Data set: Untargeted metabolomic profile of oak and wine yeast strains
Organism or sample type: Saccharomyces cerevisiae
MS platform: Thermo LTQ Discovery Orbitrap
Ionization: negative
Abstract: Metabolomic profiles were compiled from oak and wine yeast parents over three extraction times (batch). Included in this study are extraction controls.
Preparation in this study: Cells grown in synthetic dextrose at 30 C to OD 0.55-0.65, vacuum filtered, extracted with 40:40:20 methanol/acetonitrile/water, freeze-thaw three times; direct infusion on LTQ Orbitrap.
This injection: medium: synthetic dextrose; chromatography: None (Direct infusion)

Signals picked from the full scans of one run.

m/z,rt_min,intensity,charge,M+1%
655.274,0.05,1.5e5,-,-
655.669,0.06,2.5e5,-,-
655.963,0.06,5.2e5,-,-
656.403,0.06,7.2e4,-,-
72.844,0.07,4.3e4,-,-
115.077,0.07,2.8e4,-,-
655.459,0.08,3.4e5,-,-
72.804,0.08,6.0e4,-,-
159.088,0.08,2.9e4,-,-
655.407,0.09,1.9e5,-,-
655.340,0.09,1.6e5,-,-
163.878,0.09,1.0e5,-,-
163.887,0.09,9.0e4,-,-
72.809,0.09,4.6e4,-,-
72.816,0.09,2.3e4,-,-
164.012,0.10,4.5e4,-,-
677.496,0.10,5.1e5,1,36
655.602,0.10,3.8e5,-,-
713.473,0.10,6.4e4,-,-
655.189,0.11,9.5e4,-,-
163.829,0.11,6.4e4,-,-
72.829,0.11,6.1e4,-,-
485.932,0.11,4.6e4,-,-
72.813,0.11,3.5e4,-,-
72.837,0.12,5.3e4,-,-
739.498,0.12,5.0e4,-,-
357.011,0.12,3.4e4,-,-
451.329,0.13,1.0e5,-,-
241.217,0.13,6.5e4,-,-
699.744,0.13,3.7e4,-,-
419.518,0.13,2.6e4,-,-
655.775,0.14,4.3e5,-,-
655.898,0.14,2.6e5,-,-
72.898,0.14,8.0e4,-,-
163.948,0.14,7.8e4,-,-
326.565,0.14,3.1e4,-,-
655.202,0.14,2.9e4,-,-
326.600,0.14,2.1e5,-,-
227.201,0.15,2.7e6,1,13
339.233,0.15,1.1e6,1,26
655.656,0.15,3.0e5,-,-
325.184,0.15,2.4e5,1,16
311.168,0.15,2.2e5,-,-
655.525,0.15,2.0e5,-,-
163.113,0.15,1.9e5,-,-
297.153,0.15,1.2e5,-,-
336.327,0.15,1.1e5,-,-
265.148,0.15,1.0e5,-,-
253.217,0.15,8.3e4,-,-
655.419,0.15,7.7e4,-,-
341.109,0.15,7.4e4,-,-
163.936,0.15,7.0e4,-,-
298.943,0.15,7.0e4,-,-
163.982,0.15,6.8e4,-,-
279.233,0.15,5.7e4,-,-
269.249,0.15,5.7e4,-,-
447.134,0.15,5.3e4,-,-
164.071,0.15,4.8e4,-,-
163.889,0.15,4.3e4,-,-
307.227,0.15,3.5e4,-,-
656.064,0.16,3.2e5,-,-
256.236,0.16,2.2e5,-,-
281.248,0.16,1.2e5,-,-
163.974,0.16,1.0e5,-,-
163.987,0.16,9.5e4,-,-
163.978,0.16,7.9e4,-,-
229.181,0.16,7.1e4,-,-
164.019,0.16,6.0e4,-,-
311.295,0.16,3.0e4,-,-
514.325,0.16,2.2e4,-,-
655.946,0.17,4.3e5,2,51
656.379,0.17,2.0e5,-,-
163.914,0.17,4.1e4,-,-
72.938,0.17,3.9e4,-,-
173.118,0.17,3.4e4,-,-
283.264,0.18,1.2e6,1,18
72.890,0.18,9.1e4,-,-
72.883,0.18,8.1e4,-,-
75.009,0.18,5.8e4,-,-
163.918,0.18,5.1e4,-,-
255.233,0.18,1.4e6,-,-
656.109,0.18,4.4e5,-,-
164.002,0.18,1.1e5,-,-
487.305,0.18,8.0e4,-,-
72.893,0.18,6.4e4,-,-
339.200,0.18,6.1e4,-,-
164.051,0.18,5.1e4,-,-
196.386,0.18,2.7e4,-,-
655.730,0.19,2.1e5,-,-
195.685,0.19,6.1e4,-,-
163.929,0.19,5.2e4,-,-
655.807,0.20,4.3e5,-,-
655.876,0.20,2.5e5,-,-
655.595,0.20,1.8e5,3,139
72.868,0.20,5.7e4,-,-
326.613,0.21,1.9e5,-,-
163.995,0.21,1.0e5,-,-
164.028,0.21,9.3e4,-,-
656.489,0.21,6.4e4,-,-
570.990,0.21,2.4e4,-,-
81.653,0.21,2.2e4,-,-
163.998,0.22,1.1e5,-,-
72.889,0.22,1.1e5,-,-
72.887,0.22,7.7e4,-,-
164.011,0.22,7.5e4,-,-
72.900,0.22,5.5e4,-,-
99.043,0.22,4.6e4,-,-
115.077,0.22,3.0e4,-,-
163.960,0.22,6.4e4,-,-
72.905,0.22,5.5e4,-,-
204.913,0.22,4.4e4,-,-
337.205,0.22,4.2e4,-,-
656.191,0.24,2.7e5,-,-
164.056,0.24,7.7e4,-,-
72.904,0.24,7.3e4,-,-
72.914,0.24,5.0e4,-,-
679.544,0.24,4.4e4,-,-
656.223,0.25,4.1e5,-,-
164.081,0.25,7.4e4,-,-
72.931,0.25,7.0e4,-,-
164.098,0.25,6.9e4,-,-
164.041,0.25,6.6e4,-,-
164.116,0.25,6.6e4,-,-
72.945,0.25,5.0e4,-,-
72.919,0.25,5.0e4,-,-
72.933,0.25,4.7e4,-,-
656.923,0.25,4.2e4,-,-
72.952,0.25,3.7e4,-,-
656.300,0.26,3.8e5,-,-
656.327,0.26,1.8e5,-,-
164.071,0.26,8.4e4,-,-
164.045,0.26,7.6e4,-,-
164.038,0.26,6.7e4,-,-
72.908,0.26,6.3e4,-,-
72.926,0.26,6.0e4,-,-
72.925,0.26,5.9e4,-,-
72.938,0.26,4.6e4,-,-
72.920,0.26,4.5e4,-,-
326.622,0.26,1.6e5,-,-
164.067,0.26,1.0e5,-,-
72.923,0.26,8.8e4,-,-
164.052,0.26,8.0e4,-,-
164.078,0.26,8.0e4,-,-
164.102,0.26,6.2e4,-,-
164.104,0.26,4.2e4,-,-
72.934,0.26,3.8e4,-,-
656.434,0.27,2.8e5,-,-
164.130,0.27,9.4e4,-,-
164.125,0.27,6.4e4,-,-
164.120,0.27,6.3e4,-,-
326.630,0.27,5.7e4,-,-
72.915,0.27,5.1e4,-,-
72.942,0.27,4.9e4,-,-
72.948,0.27,3.4e4,-,-
656.157,0.28,2.8e5,3,62
164.035,0.28,9.8e4,-,-
164.090,0.28,7.3e4,-,-
72.929,0.28,5.6e4,-,-
656.746,0.28,4.6e4,-,-
99.043,0.28,4.0e4,-,-
656.289,0.29,3.4e5,-,-
656.391,0.29,2.9e5,-,-
656.078,0.29,2.7e5,2,54
164.076,0.29,7.1e4,-,-
72.916,0.29,7.0e4,-,-
164.061,0.29,7.0e4,-,-
656.129,0.30,2.6e5,-,-
72.927,0.30,4.3e4,-,-
95.014,0.30,2.9e4,-,-
655.841,0.30,4.6e5,-,-
655.682,0.30,2.9e5,-,-
72.868,0.30,9.5e4,-,-
163.962,0.30,8.6e4,-,-
679.560,0.30,6.4e4,-,-
699.742,0.30,4.3e4,-,-
485.928,0.30,3.7e4,-,-
163.907,0.30,2.9e4,-,-
115.077,0.30,2.9e4,-,-
655.913,0.31,3.2e5,-,-
655.595,0.31,2.1e5,-,-
164.003,0.31,9.5e4,-,-
163.986,0.31,8.9e4,-,-
163.971,0.31,8.5e4,-,-
163.887,0.31,3.6e4,-,-
655.719,0.33,2.9e5,3,155
655.477,0.33,1.4e5,-,-
655.334,0.33,5.1e4,-,-
655.994,0.34,3.8e5,-,-
655.612,0.34,3.3e5,-,-
163.922,0.34,9.3e4,-,-
222.106,0.34,3.4e4,-,-
656.092,0.35,3.3e5,-,-
656.242,0.35,3.1e5,-,-
164.019,0.35,1.2e5,-,-
164.006,0.35,7.5e4,-,-
72.887,0.35,6.6e4,-,-
656.534,0.35,6.0e4,-,-
72.922,0.35,5.1e4,-,-
164.082,0.35,4.7e4,-,-
656.275,0.35,3.8e5,-,-
